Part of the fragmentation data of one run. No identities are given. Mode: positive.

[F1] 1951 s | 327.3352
+++ (>33%):
250.9223
++ (8-33%):
255.1870 281.1287 309.2902
+ (<8%):
155.1396 174.8956 267.3232 285.2299 299.2708 308.6862

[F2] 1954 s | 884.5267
+++ (>33%):
184.0728 797.5044
++ (8-33%):
124.9369 167.9795 341.3036 421.1943 465.2316 513.2350
+ (<8%):
359.1426 717.4489

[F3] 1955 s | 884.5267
+++ (>33%):
699.5382 797.5474 866.5538
++ (8-33%):
509.3052 526.3774 825.5605 848.6769 867.5784
+ (<8%):
341.3714 841.0569

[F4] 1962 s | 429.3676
+++ (>33%):
318.9186
++ (8-33%):
208.8737 297.2254 340.9998
+ (<8%):
174.1179 411.3537 412.3532

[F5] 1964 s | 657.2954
+++ (>33%):
341.3000 438.3884 558.4246 559.5256 639.3995 647.7936
++ (8-33%):
426.2699 482.4185 575.4970 638.5043

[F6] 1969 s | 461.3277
+++ (>33%):
322.2709 443.3066 444.2750
++ (8-33%):
360.2296 378.2310
+ (<8%):
205.9879 208.0210

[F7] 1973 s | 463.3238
+++ (>33%):
445.2991 446.2850
++ (8-33%):
322.3063 323.2966 380.2520 444.3377
+ (<8%):
208.0058 209.9886 362.2446 379.2637

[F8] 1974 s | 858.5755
+++ (>33%):
184.0729 207.9974
++ (8-33%):
673.5148
+ (<8%):
120.9658 651.5326 858.5803

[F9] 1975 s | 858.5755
+++ (>33%):
673.6046 771.4976 840.5747
++ (8-33%):
184.0105 207.9666 524.4293 651.6179 702.5718 760.5186 822.7115

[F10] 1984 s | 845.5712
+++ (>33%):
219.1736
++ (8-33%):
163.1112 179.1054 184.0727 252.0608 308.1231 336.1917
+ (<8%):
107.0490 364.1830 704.4913

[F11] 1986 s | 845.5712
+++ (>33%):
308.0687 364.1370 827.6182
++ (8-33%):
219.1231 252.0957 470.2784 576.3285 660.6125 789.6272 802.5231

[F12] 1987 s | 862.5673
+++ (>33%):
593.2112 721.4808 775.4985 819.4540
++ (8-33%):
592.1182 655.6537 677.6007 739.5513 803.5242 844.5267

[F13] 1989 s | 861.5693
+++ (>33%):
107.0488 163.1113 184.0727 219.1736
++ (8-33%):
207.9975 213.0897 486.2231 498.2229 592.2662 720.4871

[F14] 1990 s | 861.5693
+++ (>33%):
592.2649
++ (8-33%):
498.2272 648.2153 774.5435 818.4908 843.5448 861.5643
+ (<8%):
219.1344 676.5757 802.5471

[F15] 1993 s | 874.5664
+++ (>33%):
689.7670 856.6128
++ (8-33%):
524.4359 678.5060 702.6292 746.7249 760.5739 787.6506 815.4222 838.6979

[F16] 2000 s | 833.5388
+++ (>33%):
107.0491 163.1114 184.0729 219.1736
++ (8-33%):
213.0908 486.2235 498.2226 546.2605 592.2670 746.4775

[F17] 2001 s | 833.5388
+++ (>33%):
592.3433 648.2799 704.5527 815.6217
++ (8-33%):
692.7328 703.7355 735.6171 746.5317 773.5817 790.6211

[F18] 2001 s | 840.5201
+++ (>33%):
184.0728
++ (8-33%):
120.9659 167.9793 207.9974 294.3143 341.3036
+ (<8%):
124.9997 421.2081 681.5072 699.5160

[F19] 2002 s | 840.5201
+++ (>33%):
655.5437 699.4861 822.5361
++ (8-33%):
482.2693 781.4880 797.4760 804.5254
+ (<8%):
622.4676 742.6669 753.6167

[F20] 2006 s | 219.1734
+++ (>33%):
163.0800
++ (8-33%):
107.1413 135.0327 145.1446 177.1419 201.1045 202.1904
+ (<8%):
95.0913 151.0260 183.0851

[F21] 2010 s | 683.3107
+++ (>33%):
666.2366
++ (8-33%):
309.2550 563.5839 637.9605
+ (<8%):
367.3214 551.4227 594.5133 621.7190 626.7657 664.5714

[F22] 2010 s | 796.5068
+++ (>33%):
184.0728 266.2837 364.2597
+ (<8%):
105.0696 124.9993 129.0541 146.9820 613.4790

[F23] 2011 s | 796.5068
+++ (>33%):
364.2350 737.4935 778.5312
++ (8-33%):
184.0844 438.3188 562.4332 598.5103 655.5183 760.5325
+ (<8%):
753.6436

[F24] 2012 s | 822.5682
+++ (>33%):
804.5225
++ (8-33%):
681.4861 779.5044
+ (<8%):
184.0179 431.2965 698.5776 699.6379 763.5459

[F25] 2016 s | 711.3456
+++ (>33%):
591.6266 612.5886 613.5630 692.6377 693.3922
++ (8-33%):
427.3213 433.4574 653.4832 666.3560 691.8287

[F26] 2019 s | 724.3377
+++ (>33%):
625.5344
++ (8-33%):
360.2027 603.5287 626.4525 705.5745 706.4518
+ (<8%):
390.3393 583.5792 623.5907 665.1434

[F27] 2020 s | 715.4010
+++ (>33%):
659.3422
++ (8-33%):
603.3615
+ (<8%):
660.4025

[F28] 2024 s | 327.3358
+++ (>33%):
250.9616
++ (8-33%):
281.3228 309.1828
+ (<8%):
174.9732 227.1981 267.0542 285.0537 310.2319

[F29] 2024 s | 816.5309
+++ (>33%):
184.0729 341.3040
++ (8-33%):
257.1886 299.1996 342.2414 395.3148 675.4442 773.4373
+ (<8%):
227.2011 633.5129

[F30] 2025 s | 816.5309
+++ (>33%):
675.4955 798.4791
++ (8-33%):
639.6077 657.5022 757.5685 773.4767 780.5568 799.2834
+ (<8%):
342.2821 693.6101

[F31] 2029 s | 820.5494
+++ (>33%):
183.9600
++ (8-33%):
679.5754 697.5945 761.5284 777.4891 802.5676
+ (<8%):
637.5215 722.5433

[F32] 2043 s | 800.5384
+++ (>33%):
782.5341
++ (8-33%):
659.5643 757.4994
+ (<8%):
239.0993 391.2895 392.3202 524.4802 702.6078 741.5592 764.6235

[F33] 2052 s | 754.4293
+++ (>33%):
631.4741 711.4423
++ (8-33%):
223.0233 363.1502 448.4063 461.0845 532.3232 613.5244 736.3925 737.5392

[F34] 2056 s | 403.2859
+++ (>33%):
320.1710 386.2351
++ (8-33%):
170.0371 205.9949
+ (<8%):
200.1437 264.2596 384.2836 385.3873

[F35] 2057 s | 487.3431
+++ (>33%):
348.2910 469.3489 470.3129
++ (8-33%):
386.2221 404.2395 471.2762
+ (<8%):
206.0304 207.9744

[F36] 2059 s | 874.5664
+++ (>33%):
184.0729
++ (8-33%):
171.1375 207.9972 227.1996 689.5042
+ (<8%):
110.0224 120.9654 281.2858 688.4968 806.8861

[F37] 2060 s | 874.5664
+++ (>33%):
689.7122 856.5457
++ (8-33%):
787.5272 815.6105 831.6101
+ (<8%):
184.0105 227.1504 688.6780 830.6641 857.2517

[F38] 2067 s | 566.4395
+++ (>33%):
425.3052 548.4049 549.4969
++ (8-33%):
508.4425
+ (<8%):
503.4672 507.3551 509.2990 521.5237 522.4086 557.8525

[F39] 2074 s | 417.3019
+++ (>33%):
334.2049 400.2708
++ (8-33%):
170.0007 206.0122
+ (<8%):
212.1998 278.2967 399.3807

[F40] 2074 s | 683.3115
+++ (>33%):
95.0855 109.1005 111.1173 325.2089 343.2291 386.0801 542.2104 582.2485 638.3041
++ (8-33%):
433.4342

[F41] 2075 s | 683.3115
+++ (>33%):
343.1616 665.9670 666.6055
++ (8-33%):
325.3973 352.3802 562.8770 584.6524 585.6161 638.2136 640.1649

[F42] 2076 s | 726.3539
+++ (>33%):
627.5146 628.5231
++ (8-33%):
605.6045 708.5961
+ (<8%):
606.5330 639.3098 640.6952 681.9517 707.4556

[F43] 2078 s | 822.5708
+++ (>33%):
184.0729
++ (8-33%):
292.2993 390.2763
+ (<8%):
185.0764 341.3038 604.3353 639.4913 681.5074

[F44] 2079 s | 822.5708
+++ (>33%):
604.3422 804.5485
++ (8-33%):
390.2719 681.5739 763.5768 779.4293
+ (<8%):
184.0879 386.1922 431.2972 588.4829

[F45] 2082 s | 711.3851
+++ (>33%):
325.0774 586.4384 590.5421 591.5762 612.5873 613.4557 617.1922 637.6440 655.5698 675.4833

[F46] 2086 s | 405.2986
+++ (>33%):
289.2288 387.3994 388.3408
++ (8-33%):
113.0840 149.0901 247.1750 275.2199 341.3486 345.3071 377.4188

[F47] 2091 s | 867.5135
+++ (>33%):
385.2268 695.5143 849.5826
++ (8-33%):
483.2985 682.5878 713.4681 769.5734
+ (<8%):
311.2670 621.5292 775.4355

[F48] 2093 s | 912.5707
+++ (>33%):
124.9371 509.2029 510.2054 527.2125 528.2161
++ (8-33%):
142.9476 176.9919 198.9736 373.2105 584.2421

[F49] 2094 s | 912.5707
+++ (>33%):
385.2248 509.1910 510.1830
+ (<8%):
511.1953 527.1913 528.2517 825.5315 894.5996

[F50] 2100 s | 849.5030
+++ (>33%):
385.2355 831.5380
++ (8-33%):
293.2397 311.2621 465.2570 664.4974 695.5486 757.4921 775.6543 793.4916

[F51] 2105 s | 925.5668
+++ (>33%):
541.3610 907.5483
++ (8-33%):
665.5701 840.5229
+ (<8%):
587.4249 745.5543 837.3644 838.5593 839.5316 869.5521

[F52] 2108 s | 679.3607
+++ (>33%):
267.1443 311.2965 341.4211 591.4966 661.5580 663.5803
++ (8-33%):
279.0948 357.2566 395.0276 461.3229

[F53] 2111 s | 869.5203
+++ (>33%):
385.3361 386.1606 851.5502
++ (8-33%):
387.1898 484.2694 697.5602 771.6337 783.7930 810.5115 813.5916

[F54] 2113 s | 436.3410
+++ (>33%):
98.9840 149.0231 171.1488
++ (8-33%):
154.1222 155.1252 172.1523 210.9500
+ (<8%):
212.9490 251.0436 415.8906

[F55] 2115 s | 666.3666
+++ (>33%):
509.1847 621.3097
++ (8-33%):
335.1763 565.2469
+ (<8%):
223.0515 271.2053 279.1140 433.1531 453.1218

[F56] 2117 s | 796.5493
+++ (>33%):
183.9472
++ (8-33%):
613.5817 737.5491 778.5402
+ (<8%):
496.3322 540.3346 655.4498 753.4825

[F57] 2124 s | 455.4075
+++ (>33%):
398.1310 399.1410
++ (8-33%):
225.1637 400.0635 437.2948
+ (<8%):
281.0607 298.1273 309.3147 353.1843

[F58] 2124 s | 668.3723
+++ (>33%):
623.3160
++ (8-33%):
510.1882 511.1911 567.2541 622.3138
+ (<8%):
279.1143 280.1176 336.1801 454.1255 455.1280

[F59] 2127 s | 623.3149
+++ (>33%):
567.2544 623.3067
++ (8-33%):
434.1508 435.2004 510.1661 511.1740 566.2990
+ (<8%):
272.1708 336.1996 337.1924

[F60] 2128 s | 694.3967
+++ (>33%):
458.3074 463.3829 637.2797 638.3990 639.5118 666.5161
++ (8-33%):
329.2359 410.0797 487.2871 651.0837

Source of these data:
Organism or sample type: Mus musculus
Acquired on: LTQ Orbitrap Velos
Sample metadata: treatment: mock (PBS); extract: MPLEx chloroform/methanol, lipid phase; time: 2 days; strain: C57BL/6J; material: brain cortex; method: LC-MS/MS lipidomics, positive mode, C18 150 mm
Project: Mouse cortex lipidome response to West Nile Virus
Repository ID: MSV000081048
